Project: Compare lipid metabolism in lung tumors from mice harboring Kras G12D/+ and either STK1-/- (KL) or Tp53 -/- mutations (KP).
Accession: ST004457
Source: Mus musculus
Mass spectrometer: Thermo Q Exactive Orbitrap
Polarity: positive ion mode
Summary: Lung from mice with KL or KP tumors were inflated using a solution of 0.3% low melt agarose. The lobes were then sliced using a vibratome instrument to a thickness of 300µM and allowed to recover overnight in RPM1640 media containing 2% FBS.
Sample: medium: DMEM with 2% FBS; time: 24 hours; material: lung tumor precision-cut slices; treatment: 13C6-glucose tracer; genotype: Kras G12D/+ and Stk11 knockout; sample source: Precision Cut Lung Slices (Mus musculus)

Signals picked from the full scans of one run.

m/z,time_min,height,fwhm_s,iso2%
639.574,11.28,8.8e5,6,-
1752.126,11.28,8.7e5,4,-
765.536,11.28,8.6e5,14,-
919.640,11.28,8.4e5,5,-
635.560,11.28,7.6e5,4,-
620.565,11.29,4.7e6,6,-
809.605,11.29,2.9e6,5,-
675.589,11.29,2.4e6,5,-
828.553,11.29,1.7e6,5,-
1617.091,11.29,8.8e5,9,-
870.753,11.29,3.2e6,55,31
785.560,11.29,2.4e6,4,80
885.606,11.29,1.3e6,7,-
699.546,11.30,2.4e6,5,-
789.573,11.30,2.2e6,6,91
712.527,11.30,1.5e6,5,-
649.400,11.30,1.5e6,4,-
832.569,11.30,1.3e6,8,-
770.532,11.30,1.2e6,8,-
714.503,11.30,8.8e5,11,-
776.578,11.30,7.6e5,6,-
766.538,11.31,2.5e6,13,-
705.564,11.31,2.1e6,4,-
727.575,11.31,1.8e6,5,-
707.572,11.31,1.6e6,5,50
686.475,11.31,1.4e6,7,-
829.569,11.31,1.2e6,4,-
800.519,11.31,1.1e6,5,-
775.574,11.31,9.4e5,4,-
1724.103,11.31,8.2e5,4,-
824.579,11.32,1.8e6,15,-
843.583,11.32,1.7e6,3,-
760.200,11.32,1.3e6,5,69
813.975,11.32,7.4e5,3,-
862.624,11.33,7.6e6,5,16
823.547,11.33,6.5e6,5,19
846.593,11.33,3.5e6,5,18
763.567,11.33,3.1e6,6,-
662.511,11.33,2.9e6,6,-
700.549,11.33,2.4e6,6,-
698.541,11.33,2.4e6,5,-
742.536,11.33,2.2e6,16,-
805.573,11.33,1.5e6,5,-
873.620,11.33,1.4e6,5,-
1699.099,11.33,7.4e5,4,-
765.574,11.34,2.4e6,5,-
762.562,11.34,2.2e6,6,-
776.520,11.34,1.3e6,6,-
1553.079,11.34,1.3e6,6,-
856.594,11.34,1.2e6,5,-
844.614,11.34,1.1e6,4,-
1422.051,11.34,9.8e5,6,-
858.524,11.34,9.7e5,12,-
820.548,11.34,8.7e5,7,-
819.584,11.35,4.2e6,5,-
767.580,11.35,1.9e6,5,-
769.587,11.35,1.3e6,6,-
636.496,11.35,8.5e5,5,-
838.548,11.35,7.8e6,9,-
822.594,11.35,3.7e6,5,19
1484.067,11.35,3.3e6,5,-
736.490,11.35,2.8e6,5,-
1506.081,11.35,2.8e6,5,61
1529.079,11.35,2.4e6,4,51
933.616,11.35,1.9e6,5,32
1434.051,11.35,1.5e6,8,-
806.571,11.35,1.4e6,4,-
663.514,11.35,1.4e6,5,-
1587.083,11.35,1.3e6,5,62
1489.084,11.35,1.1e6,3,-
1437.062,11.35,9.7e5,8,-
618.584,11.35,9.4e5,6,-
1611.083,11.35,8.8e5,4,-
844.594,11.35,7.8e5,10,-
798.594,11.36,7.4e6,5,22
913.579,11.36,3.1e6,5,-
761.560,11.36,2.7e6,6,-
802.558,11.36,1.8e6,5,-
739.499,11.36,1.2e6,6,-
620.591,11.36,9.4e5,7,-
1460.067,11.37,7.5e6,8,46
930.606,11.37,5.8e6,5,-
752.519,11.37,5.8e6,10,-
781.568,11.37,2.8e6,4,-
1487.078,11.37,2.4e6,4,-
764.570,11.37,2.1e6,5,-
656.560,11.37,2.1e6,9,30
766.577,11.37,1.3e6,4,-
1542.074,11.37,8.9e5,4,-
653.550,11.38,6.3e6,9,18
1505.077,11.38,3.0e6,5,-
813.573,11.38,2.3e6,4,-
916.588,11.38,1.5e6,4,-
1612.087,11.38,1.0e6,5,-
845.598,11.38,1.0e6,10,-
821.530,11.38,9.2e5,7,-
753.573,11.39,6.1e6,5,-
797.530,11.39,1.7e6,7,-
840.556,11.39,1.2e6,10,-
797.550,11.39,1.2e6,5,-
694.479,11.39,1.0e6,6,-
856.564,11.39,9.2e5,24,-
563.539,11.39,8.6e5,14,-
738.542,11.40,2.4e6,7,-
715.501,11.40,2.1e6,5,-
814.594,11.40,1.5e6,6,-
669.543,11.40,8.9e5,5,-
739.593,11.40,8.2e5,4,-
531.462,11.40,7.6e5,28,-
712.490,11.41,4.7e6,6,-
791.552,11.41,2.4e6,10,-
902.808,11.41,9.0e5,37,-
691.500,11.42,2.7e6,6,-
1534.085,11.42,1.2e6,7,-
929.836,11.42,1.2e6,8,-
670.547,11.42,9.1e5,5,-
698.556,11.42,8.5e5,4,-
674.560,11.42,7.3e5,6,-
785.605,11.42,4.8e6,5,-
591.534,11.42,3.4e6,6,-
753.523,11.42,3.0e6,9,-
768.579,11.42,2.2e6,5,-
715.574,11.42,1.7e6,6,-
860.805,11.42,1.1e6,16,-
887.824,11.42,8.6e5,13,-
721.645,11.42,8.3e5,9,-
826.758,11.43,3.7e6,12,-
766.594,11.43,3.7e6,6,-
534.487,11.43,1.4e6,5,-
815.597,11.43,9.4e5,5,95
740.518,11.44,2.2e6,7,-
931.845,11.44,1.8e6,19,-
821.612,11.44,1.6e6,5,104
834.525,11.44,1.5e6,10,-
835.659,11.44,1.2e6,4,-
848.610,11.44,1.1e6,5,-
843.815,11.44,9.8e5,16,-
874.767,11.44,9.8e5,19,-
826.536,11.44,7.9e5,5,-
594.544,11.44,7.7e5,4,-
552.497,11.44,7.3e5,4,-
842.589,11.45,4.4e6,11,-
831.774,11.45,4.2e6,9,95
903.810,11.45,4.0e6,30,-
830.771,11.45,3.6e6,8,-
827.761,11.45,3.4e6,12,-
909.615,11.45,3.3e6,5,23
828.764,11.45,3.3e6,7,-
516.425,11.45,3.2e6,4,-
927.810,11.45,2.5e6,28,27
892.589,11.45,2.4e6,4,-
825.563,11.45,1.7e6,3,-
928.834,11.45,1.5e6,20,-
564.428,11.45,1.5e6,4,-
1255.787,11.45,1.3e6,4,-
839.801,11.45,1.2e6,7,79
825.625,11.45,1.2e6,6,84
774.710,11.45,1.2e6,16,-
741.542,11.45,1.1e6,4,-
777.564,11.45,8.3e5,3,-
714.542,11.45,7.4e5,5,-
632.560,11.46,5.4e6,5,21
829.768,11.46,3.9e6,10,-
811.579,11.46,3.7e6,5,-
785.569,11.46,3.1e6,4,-
924.802,11.46,3.0e6,10,35
835.788,11.46,2.8e6,9,58
646.581,11.46,2.7e6,5,-
784.584,11.46,2.1e6,5,-
1448.067,11.46,1.6e6,5,-
819.605,11.46,1.4e6,5,-
886.821,11.46,1.1e6,10,-
861.763,11.46,1.0e6,15,-
540.534,11.46,9.3e5,7,-
833.652,11.46,8.6e5,5,-
950.816,11.46,8.1e5,19,-
845.821,11.46,7.7e5,9,85
934.821,11.46,7.5e5,14,-
765.515,11.47,3.4e6,5,33
746.532,11.47,2.1e6,7,-
691.574,11.47,1.8e6,3,-
802.534,11.47,1.0e6,11,-
858.753,11.48,1.0e6,14,-
818.593,11.48,9.7e5,5,-
729.574,11.48,7.7e5,5,-
850.558,11.48,7.5e5,6,-
878.568,11.49,6.6e6,4,19
1512.096,11.49,3.9e6,4,51
839.561,11.49,3.3e6,7,-
688.527,11.49,2.5e6,6,-
1488.089,11.49,2.3e6,4,-
897.583,11.49,2.3e6,4,-
835.621,11.49,1.7e6,4,-
881.577,11.49,1.2e6,5,-
1453.098,11.49,7.3e5,3,-
1515.108,11.49,3.0e6,4,39
1474.082,11.49,2.6e6,3,41
637.555,11.49,1.6e6,5,-
838.593,11.49,1.1e6,6,-
1564.112,11.49,8.2e5,6,-
